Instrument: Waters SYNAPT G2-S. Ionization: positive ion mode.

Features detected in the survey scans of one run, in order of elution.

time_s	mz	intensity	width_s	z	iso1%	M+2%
72	573.226	2.8e2	2	-	-	-
72	616.254	2.4e2	5	-	-	-
72	503.196	2.0e2	4	-	-	-
72	233.064	2.9e2	3	-	-	-
73	324.143	3.6e2	1	-	-	-
73	182.079	2.7e2	4	-	-	-
73	388.120	2.6e2	4	-	-	-
73	154.977	2.5e2	3	-	-	-
73	670.270	2.9e2	2	-	-	-
73	400.136	2.8e2	3	-	-	-
73	150.027	4.4e2	5	-	-	-
73	170.127	2.5e2	3	-	-	-
73	229.092	2.0e2	2	-	-	-
74	596.227	2.6e2	2	-	-	-
74	316.078	4.2e2	2	-	-	-
74	415.146	3.0e2	3	-	-	-
74	226.105	2.8e2	3	-	-	-
74	545.219	2.1e2	4	-	-	-
75	214.951	3.6e2	4	-	-	-
75	208.987	2.9e2	2	-	-	-
75	714.296	4.0e2	5	-	-	-
76	163.042	3.3e2	2	-	-	-
77	600.229	3.5e2	5	-	-	-
77	150.111	3.2e2	3	-	-	-
77	145.006	3.7e2	3	-	-	-
78	458.158	2.6e2	6	-	-	-
78	402.093	3.6e2	5	-	-	-
80	165.002	4.3e2	11	-	-	-
140	528.192	3.5e2	10	-	-	-
142	213.194	4.1e2	8	-	-	-
142	439.334	4.1e2	19	-	-	-
144	874.353	3.4e2	14	-	-	-
148	332.994	4.2e2	12	-	-	-
148	528.400	4.4e2	27	-	-	-
148	760.569	3.5e2	10	-	-	-
152	430.435	3.8e2	24	-	-	-
152	393.309	3.4e2	14	-	-	-
152	515.402	3.3e2	12	-	-	-
154	336.123	4.2e2	13	-	-	-
154	101.114	3.8e2	12	-	-	-
